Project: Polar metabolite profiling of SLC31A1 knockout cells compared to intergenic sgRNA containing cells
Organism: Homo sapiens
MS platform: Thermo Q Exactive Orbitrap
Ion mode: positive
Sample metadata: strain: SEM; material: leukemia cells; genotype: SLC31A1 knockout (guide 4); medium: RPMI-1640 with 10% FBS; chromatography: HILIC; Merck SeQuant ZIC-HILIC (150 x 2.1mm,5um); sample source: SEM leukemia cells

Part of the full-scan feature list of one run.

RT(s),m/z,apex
200,316.102,3.0e5
200,155.034,2.8e5
200,230.140,2.2e5
201,126.066,4.3e5
201,167.034,4.1e5
201,211.140,2.8e5
201,221.103,2.6e5
201,247.081,2.5e5
202,142.050,1.1e6
202,120.068,8.7e5
202,154.097,5.3e5
202,198.087,5.1e5
202,355.144,3.8e5
202,155.079,3.2e5
202,152.034,3.1e5
202,216.106,2.7e5
203,185.045,4.6e5
203,224.103,4.2e5
203,241.118,4.1e5
203,484.901,3.1e5
203,942.818,2.7e5
203,161.071,2.4e5
203,294.108,2.2e5
204,85.076,1.2e6
204,103.086,6.5e5
204,206.102,3.4e5
204,199.060,3.4e5
204,160.087,2.5e5
205,170.045,1.8e6
205,272.060,5.9e5
205,193.061,4.8e5
205,326.124,4.3e5
205,209.085,4.2e5
205,154.069,4.0e5
205,301.136,2.8e5
205,500.876,2.6e5
205,223.119,2.3e5
205,104.107,2.2e5
207,185.071,4.1e5
207,148.060,4.0e5
207,233.092,2.6e5
207,381.020,2.5e5
208,238.071,7.2e5
208,190.071,6.4e5
208,167.088,4.5e5
208,130.050,4.2e5
208,400.243,3.8e5
208,132.065,3.6e5
208,397.140,3.5e5
208,244.093,2.6e5
209,342.134,1.7e6
209,168.079,7.0e5
209,157.043,2.8e5
209,268.118,2.6e5
209,290.123,2.6e5
209,341.114,2.5e5
209,186.163,2.2e5
210,289.065,1.7e6
210,119.060,1.5e6
210,263.069,1.1e6
210,154.073,8.3e5
210,127.050,4.8e5
210,210.092,3.9e5
210,279.095,2.8e5
210,477.931,2.3e5
210,275.123,2.1e5
211,377.162,1.7e6
211,211.088,1.5e6
211,192.081,1.1e6
211,169.061,7.7e5
211,240.106,4.8e5
211,218.066,3.9e5
211,351.025,3.3e5
211,139.058,2.4e5
212,482.905,2.1e6
212,114.068,1.2e6
212,910.847,7.1e5
212,167.074,6.2e5
212,288.069,4.5e5
212,376.166,4.4e5
212,219.097,4.0e5
212,175.067,3.9e5
212,167.024,2.9e5
213,185.103,2.1e6
213,185.157,1.9e6
213,185.023,1.9e6
213,109.076,1.1e6
213,185.078,1.1e6
213,132.065,1.0e6
213,196.108,7.9e5
213,185.108,7.9e5
213,662.020,4.6e5
213,167.138,2.3e5
215,113.038,1.2e6
215,217.118,7.2e5
215,278.145,5.2e5
215,175.054,4.9e5
215,367.042,3.9e5
215,128.084,3.2e5
215,113.083,3.0e5
